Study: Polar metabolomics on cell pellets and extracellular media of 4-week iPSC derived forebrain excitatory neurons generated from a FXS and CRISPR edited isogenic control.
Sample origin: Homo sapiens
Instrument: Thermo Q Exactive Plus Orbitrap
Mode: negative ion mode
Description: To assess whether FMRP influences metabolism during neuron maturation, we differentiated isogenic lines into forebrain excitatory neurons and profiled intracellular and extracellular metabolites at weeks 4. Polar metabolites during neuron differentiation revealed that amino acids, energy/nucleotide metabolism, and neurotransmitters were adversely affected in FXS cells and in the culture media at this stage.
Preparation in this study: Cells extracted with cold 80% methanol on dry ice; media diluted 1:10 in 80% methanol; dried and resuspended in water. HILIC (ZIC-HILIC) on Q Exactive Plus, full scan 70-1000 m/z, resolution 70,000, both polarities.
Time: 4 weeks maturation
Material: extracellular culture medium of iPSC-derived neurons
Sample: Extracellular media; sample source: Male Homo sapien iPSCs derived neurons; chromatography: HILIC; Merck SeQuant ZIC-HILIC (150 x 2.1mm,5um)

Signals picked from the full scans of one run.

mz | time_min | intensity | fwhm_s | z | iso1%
224.058 | 2.93 | 1.8e5 | 7 | - | -
305.127 | 2.93 | 1.7e5 | 7 | - | -
287.126 | 2.93 | 1.7e5 | 4 | - | -
133.065 | 2.93 | 1.6e5 | 13 | - | -
269.080 | 2.93 | 1.6e5 | 7 | - | -
254.080 | 2.93 | 1.6e5 | 4 | - | -
246.064 | 2.93 | 1.5e5 | 4 | - | -
247.095 | 2.93 | 1.5e5 | 7 | - | -
229.121 | 2.93 | 1.5e5 | 4 | - | -
292.132 | 2.93 | 1.4e5 | 33 | - | -
310.106 | 2.93 | 1.4e5 | 6 | - | -
234.063 | 2.93 | 1.4e5 | 4 | - | -
224.068 | 2.93 | 1.4e5 | 4 | - | -
250.094 | 2.93 | 1.4e5 | 4 | - | -
300.122 | 2.93 | 1.4e5 | 4 | - | -
317.127 | 2.93 | 1.3e5 | 4 | - | -
277.096 | 2.93 | 1.3e5 | 4 | - | -
254.069 | 2.93 | 1.3e5 | 4 | - | -
244.084 | 2.93 | 3.8e5 | 34 | - | -
132.019 | 2.95 | 1.1e6 | 41 | - | -
174.078 | 2.95 | 1.1e6 | 40 | - | -
160.062 | 2.95 | 9.6e5 | 10 | - | -
98.035 | 2.95 | 8.0e5 | 10 | - | -
143.035 | 2.95 | 7.9e5 | 37 | - | -
179.057 | 2.95 | 7.6e5 | 10 | - | -
154.061 | 2.95 | 5.6e5 | 40 | - | -
212.057 | 2.95 | 4.9e5 | 9 | - | -
153.030 | 2.95 | 4.8e5 | 44 | - | -
197.058 | 2.95 | 4.2e5 | 37 | - | -
84.019 | 2.95 | 4.1e5 | 24 | - | -
72.992 | 2.95 | 3.8e5 | 11 | - | -
192.077 | 2.95 | 3.6e5 | 36 | - | -
187.098 | 2.95 | 3.5e5 | 40 | - | -
139.061 | 2.95 | 3.4e5 | 10 | - | -
134.054 | 2.95 | 3.3e5 | 37 | - | -
155.045 | 2.95 | 3.3e5 | 41 | - | -
194.057 | 2.95 | 3.2e5 | 10 | - | -
192.089 | 2.95 | 3.1e5 | 51 | - | -
107.060 | 2.95 | 2.9e5 | 40 | - | -
72.008 | 2.95 | 2.8e5 | 58 | - | -
189.089 | 2.95 | 2.7e5 | 34 | - | -
181.072 | 2.95 | 2.7e5 | 18 | - | -
112.003 | 2.95 | 2.6e5 | 18 | - | -
199.081 | 2.95 | 2.5e5 | 10 | - | -
207.052 | 2.95 | 2.4e5 | 9 | - | -
127.014 | 2.95 | 2.4e5 | 20 | - | -
112.998 | 2.95 | 2.2e5 | 13 | - | -
205.109 | 2.95 | 2.2e5 | 16 | - | -
204.052 | 2.95 | 2.2e5 | 28 | - | -
154.025 | 2.95 | 2.2e5 | 9 | - | -
80.024 | 2.95 | 2.1e5 | 6 | - | -
108.027 | 2.95 | 2.0e5 | 10 | - | -
166.025 | 2.95 | 1.8e5 | 17 | - | -
203.068 | 2.95 | 1.8e5 | 7 | - | -
198.042 | 2.95 | 1.8e5 | 7 | - | -
151.025 | 2.95 | 1.8e5 | 9 | - | -
265.085 | 2.95 | 1.8e5 | 9 | - | -
185.057 | 2.95 | 1.7e5 | 14 | - | -
275.090 | 2.95 | 1.5e5 | 4 | - | -
268.132 | 2.95 | 1.4e5 | 4 | - | -
167.036 | 2.95 | 1.4e5 | 7 | - | -
236.079 | 2.95 | 1.2e5 | 4 | - | -
266.105 | 2.95 | 1.1e5 | 4 | - | -
76.987 | 2.98 | 1.1e6 | 10 | - | -
133.059 | 2.98 | 1.0e6 | 57 | - | -
151.050 | 2.98 | 9.8e5 | 40 | - | -
169.051 | 2.98 | 8.2e5 | 37 | - | -
176.046 | 2.98 | 7.8e5 | 40 | - | -
100.998 | 2.98 | 7.6e5 | 9 | - | -
97.003 | 2.98 | 7.5e5 | 10 | - | -
177.041 | 2.98 | 7.1e5 | 40 | - | -
176.057 | 2.98 | 6.7e5 | 40 | - | -
218.068 | 2.98 | 5.5e5 | 40 | - | -
94.040 | 2.98 | 5.3e5 | 57 | - | -
85.003 | 2.98 | 4.4e5 | 10 | - | -
119.048 | 2.98 | 4.1e5 | 31 | - | -
164.065 | 2.98 | 3.8e5 | 37 | - | -
206.068 | 2.98 | 3.8e5 | 10 | - | -
214.109 | 2.98 | 3.5e5 | 37 | - | -
96.044 | 2.98 | 3.0e5 | 41 | - | -
170.072 | 2.98 | 3.0e5 | 16 | - | -
148.014 | 2.98 | 2.6e5 | 17 | - | -
190.054 | 2.98 | 2.6e5 | 21 | - | -
175.025 | 2.98 | 2.5e5 | 9 | - | -
84.044 | 2.98 | 2.5e5 | 28 | - | -
296.127 | 2.98 | 2.3e5 | 36 | - | -
163.050 | 2.98 | 2.2e5 | 14 | - | -
137.058 | 2.98 | 2.1e5 | 7 | - | -
93.019 | 2.98 | 2.0e5 | 33 | - | -
208.062 | 2.98 | 2.0e5 | 11 | - | -
201.041 | 2.98 | 1.8e5 | 13 | - | -
147.038 | 2.98 | 1.7e5 | 6 | - | -
248.115 | 2.98 | 1.3e5 | 4 | - | -
238.093 | 2.98 | 1.2e5 | 4 | - | -
262.095 | 2.98 | 1.1e5 | 6 | - | -
244.095 | 2.98 | 1.1e5 | 4 | - | -
113.034 | 3.00 | 9.9e5 | 40 | - | -
135.019 | 3.00 | 8.7e5 | 40 | - | -
127.050 | 3.00 | 8.3e5 | 58 | - | -
109.003 | 3.00 | 6.8e5 | 10 | - | -
